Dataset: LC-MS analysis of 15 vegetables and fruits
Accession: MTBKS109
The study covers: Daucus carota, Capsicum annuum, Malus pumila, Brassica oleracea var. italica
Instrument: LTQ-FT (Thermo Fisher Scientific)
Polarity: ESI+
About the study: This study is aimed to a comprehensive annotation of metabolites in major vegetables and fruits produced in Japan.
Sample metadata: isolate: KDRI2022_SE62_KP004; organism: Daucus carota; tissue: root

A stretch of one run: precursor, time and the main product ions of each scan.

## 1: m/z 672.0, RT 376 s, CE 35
(671.8,100),
(626.5,78),
(659.2,61),
(653.2,52),
(618.0,49),
(646.8,43),
(346.1,41),
(630.8,25),
(485.9,19),
(304.1,9)

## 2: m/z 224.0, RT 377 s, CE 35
(182.9,100),
(206.0,55),
(207.0,24),
(208.0,24),
(196.2,9),
(178.0,9),
(200.7,8),
(180.0,4),
(195.5,4),
(154.2,3)

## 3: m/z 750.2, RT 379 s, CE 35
(708.7,100),
(692.9,10)

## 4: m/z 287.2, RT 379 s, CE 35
(269.1,100),
(245.6,41),
(225.0,31),
(259.2,29),
(199.0,25),
(124.8,22),
(270.2,18),
(161.0,15),
(231.0,13),
(241.0,12)

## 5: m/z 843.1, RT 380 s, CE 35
(666.7,100),
(815.1,74)

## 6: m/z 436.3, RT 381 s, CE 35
(390.9,100),
(149.0,7),
(394.9,3),
(419.2,3),
(376.1,3)

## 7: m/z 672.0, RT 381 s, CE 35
(666.1,100),
(608.7,64),
(643.9,41),
(645.1,22)

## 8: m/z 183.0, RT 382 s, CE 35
(141.8,100),
(165.0,3)

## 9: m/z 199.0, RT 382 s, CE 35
(96.9,100),
(82.9,96),
(111.0,89),
(181.0,75),
(68.8,69),
(106.9,66),
(157.8,55),
(121.0,54),
(78.9,36),
(92.9,36)

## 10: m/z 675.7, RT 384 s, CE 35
(657.3,100),
(640.5,40),
(618.6,28)

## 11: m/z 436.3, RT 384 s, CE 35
(391.0,100),
(148.8,12),
(390.4,8),
(418.0,6),
(406.2,3)

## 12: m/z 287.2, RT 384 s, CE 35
(269.1,100),
(199.0,41),
(270.2,29),
(224.9,27),
(258.4,25),
(111.2,21),
(245.9,21),
(216.8,20),
(277.7,20),
(124.9,16)

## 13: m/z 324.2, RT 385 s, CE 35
(269.1,100),
(268.1,32),
(213.1,4),
(307.1,2)

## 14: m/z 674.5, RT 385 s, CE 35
(655.8,100),
(628.7,70),
(601.0,60),
(644.3,32),
(594.1,27),
(621.5,21)

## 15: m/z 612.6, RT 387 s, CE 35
(595.3,100),
(356.0,49),
(356.8,42),
(599.3,38),
(612.6,34),
(603.3,30),
(281.0,27),
(592.1,27),
(593.7,17),
(572.6,12)

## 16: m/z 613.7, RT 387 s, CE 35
(590.2,100),
(455.0,87),
(572.8,73),
(585.4,68),
(581.9,68),
(611.7,21)

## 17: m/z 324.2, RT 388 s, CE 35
(269.1,100),
(268.1,37),
(213.1,4)

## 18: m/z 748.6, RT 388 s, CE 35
(734.7,100),
(681.6,67),
(730.2,67),
(383.2,51),
(723.1,37),
(705.8,23)

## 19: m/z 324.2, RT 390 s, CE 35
(268.1,100),
(212.1,3)

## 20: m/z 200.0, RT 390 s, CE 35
(158.9,100),
(181.9,4),
(176.9,2)

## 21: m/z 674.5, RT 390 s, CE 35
(593.0,100),
(643.2,87),
(655.7,65),
(633.8,63),
(657.5,42),
(619.8,31)

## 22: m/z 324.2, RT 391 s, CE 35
(269.1,100),
(268.1,32),
(307.2,3),
(213.1,2)

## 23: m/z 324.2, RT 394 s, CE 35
(268.1,100),
(212.1,3)

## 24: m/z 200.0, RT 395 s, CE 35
(158.9,100),
(182.0,5),
(172.0,2)

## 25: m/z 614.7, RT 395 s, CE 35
(533.9,100),
(453.0,84),
(614.9,66),
(571.7,39),
(554.8,36),
(410.1,30),
(552.6,22),
(485.2,21),
(597.2,19)

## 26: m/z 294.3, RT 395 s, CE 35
(249.0,100),
(276.1,6),
(253.9,5),
(172.9,5),
(252.9,3)

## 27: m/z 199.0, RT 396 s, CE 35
(96.9,100),
(111.0,87),
(82.8,87),
(94.9,62),
(80.8,57),
(157.9,53),
(106.9,50),
(181.1,46),
(68.8,43),
(92.9,41)

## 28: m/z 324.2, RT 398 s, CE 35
(268.1,100),
(212.0,3)

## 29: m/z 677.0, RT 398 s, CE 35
(635.8,100),
(496.3,58),
(659.6,44),
(600.7,23),
(615.0,15)

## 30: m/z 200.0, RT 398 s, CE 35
(158.9,100),
(182.0,6)

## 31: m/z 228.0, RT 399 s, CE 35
(186.8,100),
(210.1,6),
(182.0,4),
(200.1,2)

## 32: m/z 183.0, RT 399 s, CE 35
(141.9,100),
(164.9,3),
(104.9,2)

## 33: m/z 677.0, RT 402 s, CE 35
(630.7,100),
(635.6,92),
(658.6,89),
(266.0,62),
(592.9,55),
(597.0,53),
(639.6,53),
(640.7,45)

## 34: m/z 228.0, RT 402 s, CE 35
(186.9,100),
(209.9,7),
(182.1,3),
(199.9,2),
(204.7,2)

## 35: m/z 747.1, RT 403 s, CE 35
(723.8,100),
(729.4,74),
(711.3,69),
(701.1,53),
(703.2,32),
(730.2,27)

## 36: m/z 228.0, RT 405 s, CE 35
(186.9,100),
(210.1,4),
(182.1,3)

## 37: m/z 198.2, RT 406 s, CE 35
(96.9,100),
(82.9,92),
(107.0,60),
(120.9,52),
(94.9,50),
(80.9,47),
(68.9,46),
(92.8,44),
(180.0,40),
(111.0,37)

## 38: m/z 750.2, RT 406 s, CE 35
(732.7,100),
(725.8,91),
(685.5,72),
(731.7,60),
(713.4,58),
(654.1,57),
(714.2,49)

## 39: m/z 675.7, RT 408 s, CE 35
(660.9,100),
(604.0,35),
(658.2,24),
(244.3,16),
(632.2,11)

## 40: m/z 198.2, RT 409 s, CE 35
(96.8,100),
(83.0,96),
(80.9,73),
(93.0,52),
(120.9,50),
(107.0,50),
(94.9,45),
(68.9,44),
(110.9,39),
(180.1,36)

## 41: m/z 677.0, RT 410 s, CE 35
(674.9,100),
(658.4,26),
(649.9,18),
(552.9,15),
(580.7,10),
(659.9,8)

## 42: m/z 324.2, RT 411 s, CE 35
(269.2,100),
(268.2,39),
(213.1,5),
(212.1,3)

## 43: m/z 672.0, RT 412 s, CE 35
(630.8,100),
(616.7,71),
(653.5,61),
(314.7,59),
(446.9,56),
(514.8,56),
(625.1,50),
(648.9,44),
(652.0,40)

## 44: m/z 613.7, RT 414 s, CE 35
(591.3,100),
(594.6,62),
(586.6,54),
(578.1,50),
(509.3,45),
(517.2,28),
(533.1,25),
(572.4,23),
(595.9,17),
(613.6,16)

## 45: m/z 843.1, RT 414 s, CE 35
(783.6,100),
(824.6,53),
(735.1,42),
(816.6,21),
(796.6,13)

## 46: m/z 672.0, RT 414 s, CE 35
(653.2,100),
(654.1,89),
(671.8,71),
(641.2,25),
(655.4,23),
(634.7,22),
(492.1,12)

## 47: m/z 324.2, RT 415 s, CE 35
(269.1,100),
(268.2,48)

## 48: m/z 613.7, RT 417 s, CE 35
(594.9,100),
(567.2,78),
(578.7,64),
(534.9,48),
(572.7,30),
(588.5,29),
(592.8,24),
(466.2,21),
(595.7,16),
(569.6,16)

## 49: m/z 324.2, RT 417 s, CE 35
(269.1,100),
(268.1,36),
(212.1,3),
(213.2,3),
(307.1,3)

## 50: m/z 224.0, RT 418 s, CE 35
(183.0,100),
(205.9,41),
(208.1,40),
(207.0,24),
(182.4,14),
(196.0,9),
(200.7,9),
(153.0,7),
(164.0,5),
(132.0,5)

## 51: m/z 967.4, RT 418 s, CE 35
(967.1,100)

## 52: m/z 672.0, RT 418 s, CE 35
(585.4,100),
(598.8,68),
(446.9,54),
(646.6,47),
(626.0,40)

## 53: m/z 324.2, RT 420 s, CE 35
(268.1,100),
(212.1,3)

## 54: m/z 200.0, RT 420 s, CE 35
(158.8,100),
(181.9,7),
(176.8,3)

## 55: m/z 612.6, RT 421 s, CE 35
(572.0,100),
(508.2,58),
(567.5,49),
(357.8,32),
(417.3,26),
(355.1,24),
(371.2,19),
(281.2,18),
(271.0,18),
(596.2,13)

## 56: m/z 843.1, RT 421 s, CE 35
(819.8,100),
(825.6,67),
(834.1,26),
(822.3,20),
(796.5,14)

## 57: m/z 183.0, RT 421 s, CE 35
(141.8,100),
(164.9,3),
(104.9,2)

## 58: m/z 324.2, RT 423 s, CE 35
(268.1,100),
(212.1,4)

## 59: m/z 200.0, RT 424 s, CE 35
(158.8,100),
(182.0,5),
(172.0,4),
(176.7,3)

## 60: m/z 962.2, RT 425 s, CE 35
(962.3,100),
(944.1,48),
(945.0,31)

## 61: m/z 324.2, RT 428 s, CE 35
(268.1,100),
(212.1,3)

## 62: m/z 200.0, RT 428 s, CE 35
(158.8,100),
(182.0,7),
(176.6,2)

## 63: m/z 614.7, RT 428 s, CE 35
(595.2,100),
(552.8,67),
(597.1,60),
(291.0,38),
(307.4,33),
(579.2,19),
(614.9,15),
(469.9,15),
(371.0,15),
(355.1,14)

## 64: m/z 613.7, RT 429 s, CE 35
(604.5,100),
(476.1,32),
(520.0,31),
(578.4,30),
(454.3,22),
(221.1,22),
(358.0,18),
(596.4,16),
(574.5,13)

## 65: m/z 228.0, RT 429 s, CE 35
(186.9,100),
(210.0,6),
(182.0,3)

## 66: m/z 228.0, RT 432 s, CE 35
(186.8,100),
(210.1,7),
(182.1,2),
(193.2,2)

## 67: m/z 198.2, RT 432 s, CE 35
(96.9,100),
(83.0,98),
(80.9,59),
(121.0,55),
(107.0,55),
(68.8,52),
(92.9,48),
(94.9,46),
(111.0,41),
(180.0,38)

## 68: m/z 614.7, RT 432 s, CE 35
(596.5,100),
(567.9,96),
(592.2,67),
(614.7,67),
(605.6,62),
(563.6,55),
(551.0,45),
(604.6,40),
(581.8,21)

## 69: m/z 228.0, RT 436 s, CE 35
(186.8,100),
(210.0,7),
(182.1,4),
(209.2,3),
(204.9,2)

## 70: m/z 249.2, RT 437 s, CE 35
(172.9,100),
(114.9,30),
(116.9,10),
(174.8,9),
(231.0,8),
(100.9,7),
(203.0,5),
(207.1,3),
(221.0,3)

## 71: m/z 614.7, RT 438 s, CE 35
(576.6,100),
(335.4,94),
(297.6,85),
(597.3,64),
(257.1,55),
(551.2,44),
(281.2,44),
(315.3,30),
(399.3,25),
(589.9,20)

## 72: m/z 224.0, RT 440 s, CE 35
(182.9,100),
(206.1,60),
(208.0,52),
(200.8,8),
(196.1,7),
(206.9,7),
(164.2,6),
(176.0,6),
(178.2,5),
(153.0,5)

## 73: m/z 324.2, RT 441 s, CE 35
(269.1,100),
(268.1,36),
(307.1,4)

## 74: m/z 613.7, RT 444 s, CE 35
(572.2,100),
(441.1,42),
(577.9,40),
(595.4,39),
(263.1,39),
(264.0,27),
(349.5,23),
(356.1,23)

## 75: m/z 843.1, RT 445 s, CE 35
(590.8,100),
(792.3,93),
(528.3,32),
(804.7,15)

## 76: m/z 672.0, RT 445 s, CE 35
(601.3,100),
(345.4,88),
(515.3,84),
(631.9,79),
(645.8,66),
(646.7,57),
(573.7,55),
(633.5,40),
(339.2,33),
(654.7,28)

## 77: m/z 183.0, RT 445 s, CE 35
(141.8,100),
(165.0,2)

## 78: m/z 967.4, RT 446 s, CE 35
(919.7,100),
(949.5,57),
(884.6,24)

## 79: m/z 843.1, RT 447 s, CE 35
(843.1,100),
(804.6,46),
(810.6,46),
(796.6,34)

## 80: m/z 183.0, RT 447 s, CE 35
(141.8,100),
(164.9,3),
(105.0,2)

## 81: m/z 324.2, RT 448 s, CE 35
(269.1,100),
(268.2,45),
(213.1,3)

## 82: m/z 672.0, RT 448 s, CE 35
(653.7,100),
(654.6,97),
(633.7,59),
(397.6,30),
(655.9,29),
(541.9,26),
(625.7,21),
(671.9,20),
(479.5,18),
(628.6,15)

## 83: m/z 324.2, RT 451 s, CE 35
(268.1,100),
(212.1,3)

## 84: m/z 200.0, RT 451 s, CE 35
(158.9,100),
(182.1,8)

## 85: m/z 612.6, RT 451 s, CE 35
(565.8,100),
(594.4,85),
(595.0,59),
(571.2,52),
(451.5,51),
(561.5,45),
(553.1,31),
(589.0,24),
(521.9,22),
(551.6,16)

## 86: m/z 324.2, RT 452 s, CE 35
(269.1,100),
(268.1,29),
(213.1,2)

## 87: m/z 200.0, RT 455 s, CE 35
(158.8,100),
(182.0,6),
(172.0,2)

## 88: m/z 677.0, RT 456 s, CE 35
(579.8,100),
(658.9,79),
(598.6,29),
(633.7,18),
(651.9,15),
(264.1,14)

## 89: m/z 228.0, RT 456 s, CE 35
(186.9,100),
(210.0,5),
(182.1,2)

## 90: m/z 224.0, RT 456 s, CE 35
(182.8,100),
(208.0,54),
(206.0,40),
(206.9,24),
(178.0,18),
(209.8,13),
(200.9,10),
(196.0,8),
(224.1,5),
(161.8,4)

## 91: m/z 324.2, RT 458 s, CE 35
(268.1,100),
(212.1,3)

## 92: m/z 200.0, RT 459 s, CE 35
(158.9,100),
(182.1,6),
(154.0,2)

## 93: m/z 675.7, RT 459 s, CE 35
(632.5,100),
(660.7,64),
(663.0,62),
(629.9,44),
(657.4,19),
(658.0,18)

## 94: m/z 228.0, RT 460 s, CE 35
(186.8,100),
(210.0,7),
(181.8,4),
(200.0,2),
(192.1,2),
(163.9,2),
(172.1,2),
(204.8,2)

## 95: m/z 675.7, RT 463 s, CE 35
(665.2,100),
(562.7,79),
(635.6,40),
(614.3,22),
(592.3,20),
(634.1,17),
(650.8,10)

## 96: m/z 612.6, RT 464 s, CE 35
(546.3,100),
(567.0,91),
(468.9,47),
(569.6,41),
(572.1,27),
(594.7,27),
(484.2,16)

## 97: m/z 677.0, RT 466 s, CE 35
(649.5,100),
(659.1,41),
(648.0,34),
(520.8,27),
(676.6,26),
(630.7,25),
(651.0,25),
(597.7,23),
(630.1,11),
(635.1,9)

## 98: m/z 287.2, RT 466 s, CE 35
(269.1,100),
(224.9,32),
(246.0,27),
(229.3,27),
(243.9,21),
(270.0,20),
(189.1,19),
(199.0,18),
(246.9,17),
(241.0,15)

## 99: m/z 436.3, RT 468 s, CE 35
(391.0,100),
(148.9,5),
(279.0,3),
(418.7,2)

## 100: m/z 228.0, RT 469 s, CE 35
(186.8,100),
(210.2,5),
(181.9,2),
(209.0,2)
